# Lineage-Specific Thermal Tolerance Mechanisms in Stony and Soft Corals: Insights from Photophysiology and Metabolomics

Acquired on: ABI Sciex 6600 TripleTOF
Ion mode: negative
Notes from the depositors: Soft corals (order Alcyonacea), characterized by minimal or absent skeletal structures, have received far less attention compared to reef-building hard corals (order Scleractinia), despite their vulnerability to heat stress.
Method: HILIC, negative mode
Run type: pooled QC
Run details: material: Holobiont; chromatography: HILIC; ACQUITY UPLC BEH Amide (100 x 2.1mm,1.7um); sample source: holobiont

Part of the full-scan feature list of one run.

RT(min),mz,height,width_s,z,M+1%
4.95,474.219,3.4e3,3,1,22
4.95,307.083,3.0e3,6,-,-
4.95,400.218,2.9e3,3,1,20
4.95,158.119,2.2e3,4,-,-
4.95,331.161,2.1e3,4,-,-
4.97,295.117,2.5e4,5,1,17
4.97,119.034,1.3e4,4,1,3
4.97,247.063,1.1e4,3,1,12
4.97,223.008,4.8e3,4,-,-
4.97,246.065,2.9e3,3,-,-
4.97,345.176,2.6e3,5,-,-
4.97,233.047,2.2e3,4,-,-
4.98,405.198,8.9e3,4,1,27
4.98,402.116,5.5e3,5,1,12
4.98,430.228,3.4e3,4,-,-
4.98,251.129,3.4e3,5,-,-
4.98,632.293,2.1e3,4,1,47
4.99,456.292,6.2e3,6,1,18
5.00,487.250,3.2e3,4,-,-
5.00,158.045,2.4e3,4,-,-
5.00,173.056,2.4e3,7,-,-
5.02,315.039,2.5e3,4,-,-
5.02,351.096,2.1e3,4,-,-
5.03,331.089,2.6e3,6,1,23
5.04,449.203,4.7e3,3,1,24
5.05,193.072,8.9e3,4,1,9
5.05,116.930,6.0e3,50,-,-
5.05,194.905,4.8e3,14,-,-
5.05,372.213,3.4e3,3,1,17
5.05,548.256,2.2e3,4,-,-
5.06,612.371,3.5e4,4,-,-
5.06,648.348,9.4e3,4,1,34
5.06,114.056,7.3e3,7,-,-
5.06,244.093,5.0e3,3,-,-
5.06,878.525,3.8e3,5,1,48
5.06,157.098,2.9e3,9,-,-
5.06,132.981,2.3e3,54,-,-
5.07,353.989,6.4e3,3,1,13
5.08,613.360,3.5e4,4,1,35
5.10,624.197,6.7e3,4,1,28
5.10,274.104,2.9e3,3,-,-
5.11,304.033,1.2e4,4,1,9
5.11,642.180,4.5e3,3,-,-
5.11,487.250,3.5e3,4,-,-
5.13,679.302,1.6e4,4,1,30
5.13,158.082,5.4e3,4,-,-
5.14,468.108,1.4e4,4,1,17
5.15,405.113,4.3e3,5,-,-
5.15,259.166,2.8e3,4,-,-
5.16,245.150,9.4e3,4,1,9
5.16,200.093,4.7e3,4,-,-
5.16,319.185,3.9e3,4,1,13
5.16,321.165,2.7e3,4,-,-
5.16,500.268,2.3e3,4,-,-
5.17,330.141,5.3e3,4,-,-
5.17,879.564,3.2e3,4,1,62
5.18,316.087,6.1e3,6,-,-
5.18,441.140,3.3e3,4,1,19
5.18,506.224,2.9e3,4,1,34
5.18,289.068,2.6e3,6,-,-
5.18,691.360,2.6e3,4,-,-
5.18,493.202,2.5e3,4,-,-
5.19,476.233,2.0e4,4,1,24
5.19,315.130,1.0e4,3,-,-
5.19,514.258,9.9e3,4,1,31
5.19,313.112,6.8e3,6,1,10
5.19,458.222,6.1e3,3,1,41
5.19,628.366,5.0e3,4,1,31
5.19,515.176,4.6e3,4,-,-
5.19,260.106,2.9e3,4,-,-
5.19,612.404,2.7e3,3,-,-
5.19,591.295,2.5e3,3,-,-
5.19,442.228,2.2e3,5,-,-
5.20,211.029,2.9e4,5,1,9
5.20,167.020,5.8e3,3,-,-
5.20,443.244,3.5e3,5,-,-
5.20,416.212,3.0e3,5,-,-
5.20,300.154,2.8e3,9,-,-
5.20,229.082,2.4e3,11,-,-
5.20,558.289,2.4e3,4,1,32
5.21,353.011,1.1e4,3,1,15
5.22,295.117,4.3e4,9,1,17
5.22,251.128,6.6e3,9,-,-
5.22,715.307,2.4e3,3,-,-
5.22,396.124,2.2e3,5,-,-
5.23,428.140,8.1e3,4,-,-
5.23,402.197,4.3e3,6,1,20
5.23,548.241,3.3e3,3,1,28
5.23,488.162,2.2e3,6,-,-
5.24,491.135,1.8e4,4,1,19
5.24,231.098,8.5e3,5,1,11
5.24,406.998,5.3e3,4,-,-
5.24,172.958,2.4e3,22,-,-
5.25,337.905,6.6e3,30,-,-
5.25,256.093,5.6e3,3,-,-
5.25,344.180,3.6e3,4,-,-
5.27,194.905,4.0e3,5,1,11
5.27,429.232,3.0e3,4,-,-
5.27,430.231,2.5e3,5,1,16
5.28,462.090,6.1e3,3,1,13
5.28,339.903,3.1e3,25,-,-
5.29,415.120,2.6e4,4,1,16
5.29,506.226,3.2e3,3,-,-
5.30,673.228,4.0e3,2,1,44
5.30,307.077,3.8e3,2,-,-
5.31,597.213,3.4e4,2,1,26
5.31,150.056,2.8e4,3,1,10
5.31,611.227,1.8e4,2,1,30
5.31,226.072,1.6e4,3,1,9
5.31,348.054,1.2e4,3,1,12
5.31,200.092,9.8e3,3,-,-
5.31,344.007,8.6e3,3,-,-
5.31,182.081,7.6e3,3,-,-
5.31,374.203,7.0e3,3,-,-
5.31,167.058,6.1e3,3,-,-
5.31,168.066,5.3e3,3,-,-
5.31,329.060,4.4e3,2,-,-
5.31,243.312,4.2e3,3,-,-
5.31,326.075,3.9e3,3,-,-
5.31,145.013,3.5e3,4,-,-
5.31,266.063,2.9e3,2,-,-
5.31,544.280,2.2e3,4,-,-
5.32,742.408,9.1e3,3,1,34
5.32,587.279,5.3e3,3,1,43
5.32,641.351,3.4e3,4,-,-
5.32,530.261,3.2e3,2,1,31
5.33,615.307,4.7e3,4,-,-
5.33,306.021,3.8e3,2,-,-
5.34,205.082,3.0e3,4,-,-
5.34,396.125,2.5e3,4,-,-
5.35,683.442,3.7e3,3,1,36
5.36,211.029,3.4e4,10,1,10
5.36,246.061,1.2e4,3,1,9
5.36,264.054,4.1e3,3,-,-
5.36,162.022,2.3e3,7,-,-
5.37,270.156,3.3e3,7,1,10
5.38,220.886,4.2e3,15,-,-
5.38,320.835,2.2e3,7,-,-
5.40,358.197,3.8e3,4,1,11
5.41,183.124,5.2e3,10,1,8
5.42,141.066,2.4e3,4,-,-
5.43,298.862,1.4e4,9,-,-
5.43,299.001,5.2e3,8,1,24
5.43,256.990,2.5e3,8,-,-
5.44,179.055,5.1e3,4,-,-
5.44,370.944,2.5e3,7,-,-
5.44,650.596,2.4e3,6,-,-
5.45,392.878,4.2e4,5,1,9
5.45,334.837,3.5e4,8,1,5
5.45,296.888,3.0e4,5,-,-
5.45,252.892,2.8e4,8,1,4
5.45,336.821,2.8e4,9,1,5
5.45,350.868,2.7e4,6,1,7
5.45,394.867,2.6e4,6,1,8
5.45,310.933,2.5e4,5,1,8
5.45,432.813,2.4e4,6,1,8
5.45,434.798,2.3e4,8,1,8
5.45,408.909,2.3e4,5,1,9
5.45,490.855,2.1e4,5,1,11
5.45,448.844,1.9e4,5,1,8
5.45,160.949,1.8e4,9,1,3
5.45,532.777,1.7e4,8,1,13
5.45,530.789,1.6e4,6,1,10
5.45,588.831,1.5e4,5,1,16
5.45,630.754,1.4e4,5,1,14
5.45,546.821,1.3e4,5,1,12
5.45,506.886,1.2e4,5,1,13
5.45,196.925,1.1e4,8,-,-
5.45,628.766,1.1e4,5,1,13
5.45,390.803,1.1e4,8,-,-
5.45,472.748,1.1e4,8,1,6
5.45,474.737,1.0e4,9,-,-
5.45,572.713,1.0e4,6,1,10
5.45,632.734,1.0e4,6,-,-
5.45,254.967,9.9e3,5,1,7
5.45,116.959,9.3e3,13,-,-
5.45,352.943,9.1e3,5,1,10
5.45,570.723,8.1e3,6,-,-
5.45,488.779,7.7e3,6,1,7
5.45,644.798,7.6e3,5,1,13
5.45,688.798,7.6e3,5,-,-
5.45,728.731,7.4e3,5,1,14
5.45,212.956,7.4e3,6,-,-
5.45,730.712,6.9e3,6,1,16
5.45,494.824,6.2e3,5,-,-
5.45,586.755,6.1e3,5,-,-
5.45,672.671,5.9e3,7,1,20
5.45,354.923,5.6e3,4,-,-
5.45,668.700,5.6e3,6,-,-
5.45,686.808,5.6e3,5,1,16
5.45,726.745,5.0e3,5,-,-
5.45,674.652,4.8e3,6,-,-
5.45,528.714,4.8e3,6,-,-
5.45,710.625,4.6e3,6,-,-
5.45,430.737,4.6e3,8,-,-
5.45,610.659,4.5e3,6,-,-
5.45,636.693,4.2e3,10,-,-
5.45,690.780,4.2e3,5,-,-
5.45,314.980,3.7e3,6,-,-
5.45,768.666,3.7e3,6,-,-
